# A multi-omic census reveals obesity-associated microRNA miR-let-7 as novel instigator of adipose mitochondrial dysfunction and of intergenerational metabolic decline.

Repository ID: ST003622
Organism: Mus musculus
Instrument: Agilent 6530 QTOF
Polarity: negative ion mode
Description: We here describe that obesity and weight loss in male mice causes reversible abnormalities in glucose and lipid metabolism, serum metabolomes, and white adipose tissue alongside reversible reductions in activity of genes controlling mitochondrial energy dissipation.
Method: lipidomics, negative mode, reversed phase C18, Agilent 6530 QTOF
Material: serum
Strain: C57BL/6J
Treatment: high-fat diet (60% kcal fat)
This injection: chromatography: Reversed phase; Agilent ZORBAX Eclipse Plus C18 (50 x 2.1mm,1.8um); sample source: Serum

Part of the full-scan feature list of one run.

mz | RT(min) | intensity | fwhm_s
1634.227 | 6.20 | 1.1e3 | 6
1004.610 | 6.21 | 2.9e3 | 9
155.003 | 6.21 | 2.4e3 | 61
172.031 | 6.21 | 2.0e3 | 3
852.612 | 6.21 | 1.9e3 | 8
209.007 | 6.22 | 1.8e3 | 12
1647.985 | 6.22 | 1.4e3 | 20
1092.631 | 6.22 | 3.0e3 | 13
772.588 | 6.22 | 2.8e3 | 10
197.051 | 6.22 | 2.4e3 | 60
822.584 | 6.22 | 2.2e3 | 9
1086.614 | 6.22 | 2.0e3 | 11
828.650 | 6.22 | 1.2e3 | 7
904.598 | 6.22 | 1.2e3 | 11
1175.635 | 6.22 | 1.1e3 | 12
953.651 | 6.22 | 1.1e3 | 8
951.672 | 6.23 | 3.2e3 | 8
172.034 | 6.24 | 1.7e3 | 11
964.626 | 6.24 | 1.2e3 | 7
884.627 | 6.24 | 1.2e3 | 10
219.008 | 6.24 | 1.1e3 | 10
340.124 | 6.24 | 1.1e3 | 4
850.590 | 6.25 | 1.6e3 | 9
667.513 | 6.25 | 1.1e3 | 13
306.028 | 6.26 | 3.2e3 | 56
830.628 | 6.26 | 2.8e3 | 10
101.004 | 6.26 | 1.8e3 | 14
880.643 | 6.26 | 1.7e3 | 23
1174.634 | 6.26 | 1.4e3 | 13
365.034 | 6.26 | 1.2e3 | 35
796.620 | 6.26 | 1.2e3 | 5
449.155 | 6.26 | 1.1e3 | 6
952.656 | 6.27 | 2.4e3 | 7
284.269 | 6.27 | 1.5e3 | 33
1168.617 | 6.27 | 1.5e3 | 11
1033.674 | 6.27 | 1.3e3 | 10
335.220 | 6.27 | 1.2e3 | 22
321.003 | 6.27 | 1.3e3 | 32
217.122 | 6.28 | 2.0e3 | 6
796.629 | 6.28 | 1.2e3 | 5
221.009 | 6.28 | 1.2e3 | 6
878.627 | 6.29 | 3.1e3 | 9
466.311 | 6.29 | 1.5e3 | 40
447.035 | 6.29 | 1.3e3 | 55
936.631 | 6.29 | 1.2e3 | 9
926.621 | 6.30 | 1.9e3 | 14
836.622 | 6.30 | 1.8e3 | 7
834.596 | 6.30 | 1.3e3 | 10
212.102 | 6.30 | 1.1e3 | 10
913.659 | 6.31 | 1.9e3 | 8
914.649 | 6.31 | 1.7e3 | 2
463.377 | 6.31 | 1.4e3 | 19
787.649 | 6.31 | 1.4e3 | 7
269.248 | 6.32 | 1.6e3 | 49
225.011 | 6.32 | 1.6e3 | 3
824.648 | 6.32 | 2.8e3 | 7
341.114 | 6.32 | 2.0e3 | 22
833.654 | 6.32 | 1.8e3 | 3
834.613 | 6.32 | 1.3e3 | 3
995.660 | 6.32 | 1.1e3 | 6
113.074 | 6.33 | 2.0e3 | 38
800.622 | 6.33 | 1.8e3 | 9
297.085 | 6.33 | 1.1e3 | 31
400.148 | 6.34 | 3.1e3 | 63
822.616 | 6.34 | 1.6e3 | 4
786.645 | 6.35 | 2.7e3 | 8
939.667 | 6.35 | 1.7e3 | 16
1191.766 | 6.35 | 1.2e3 | 5
1085.719 | 6.36 | 2.9e3 | 7
900.647 | 6.36 | 1.1e3 | 4
247.173 | 6.36 | 1.3e3 | 8
767.563 | 6.36 | 1.3e3 | 6
826.559 | 6.37 | 2.5e3 | 7
382.378 | 6.37 | 2.4e3 | 21
481.427 | 6.37 | 2.2e3 | 15
822.629 | 6.37 | 1.7e3 | 5
1014.548 | 6.37 | 1.5e3 | 5
1102.561 | 6.37 | 1.5e3 | 8
809.552 | 6.38 | 2.0e3 | 8
886.554 | 6.38 | 1.8e3 | 5
910.529 | 6.38 | 1.7e3 | 6
793.579 | 6.38 | 1.3e3 | 4
203.034 | 6.39 | 1.3e3 | 3
932.535 | 6.39 | 1.2e3 | 4
563.438 | 6.39 | 1.2e3 | 4
784.629 | 6.39 | 1.1e3 | 10
1096.550 | 6.39 | 1.1e3 | 9
826.633 | 6.40 | 1.6e3 | 5
1115.675 | 6.40 | 1.3e3 | 12
827.575 | 6.40 | 1.3e3 | 5
415.307 | 6.41 | 1.5e3 | 73
447.206 | 6.41 | 1.1e3 | 16
915.570 | 6.41 | 2.2e3 | 6
1091.668 | 6.41 | 1.2e3 | 4
996.554 | 6.42 | 3.0e3 | 7
1078.565 | 6.42 | 1.6e3 | 5
990.549 | 6.42 | 1.6e3 | 8
155.008 | 6.42 | 1.6e3 | 4
284.269 | 6.42 | 1.3e3 | 63
1091.677 | 6.42 | 1.2e3 | 7
